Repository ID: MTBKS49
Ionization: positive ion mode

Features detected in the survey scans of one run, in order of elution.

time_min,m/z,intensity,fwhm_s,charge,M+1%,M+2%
12.66,469.270,1.3e2,28,1,29,-
12.66,690.279,4.9e1,5,-,-,-
12.67,478.195,1.0e2,27,-,-,-
12.67,515.329,4.1e1,5,-,-,-
12.68,731.386,1.3e2,26,-,-,-
12.68,557.374,1.0e2,26,-,-,-
12.68,691.395,7.0e1,5,-,-,-
12.68,511.328,5.1e1,18,-,-,-
12.68,140.993,7.9e1,10,-,-,-
12.69,276.043,7.1e1,6,-,-,-
12.70,645.425,7.8e1,16,1,52,-
12.70,479.196,7.2e1,27,-,-,-
12.70,461.317,7.1e1,11,-,-,-
12.70,543.364,4.5e1,8,-,-,-
12.71,687.259,6.2e1,7,-,-,-
12.71,543.354,4.6e1,12,1,40,-
12.72,177.052,5.7e1,3,-,-,-
12.72,721.257,5.4e1,9,-,-,-
12.72,531.345,4.9e1,3,-,-,-
12.72,627.420,4.7e1,14,-,-,-
12.73,727.437,5.0e1,8,-,-,-
12.74,613.404,1.8e2,37,-,-,-
12.74,409.263,1.8e2,33,1,35,-
12.74,186.978,6.7e1,46,-,-,-
12.74,831.441,4.9e1,7,-,-,-
12.74,205.084,4.5e1,4,-,-,-
12.74,408.255,1.1e2,36,-,-,-
12.74,674.277,6.1e1,10,-,-,-
12.74,804.325,4.2e1,8,-,-,-
12.75,705.265,6.8e1,5,1,45,-
12.75,690.278,5.8e1,13,-,-,-
12.75,678.471,4.6e1,4,-,-,-
12.75,489.334,4.2e1,6,-,-,-
12.77,478.695,6.3e1,11,-,-,-
12.77,722.492,4.2e1,4,-,-,-
12.78,147.929,8.8e1,8,-,-,-
12.78,707.283,5.8e1,15,-,-,-
12.78,691.279,4.2e1,6,-,-,-
12.79,658.281,8.4e1,6,-,-,-
12.79,740.442,5.4e1,5,-,-,-
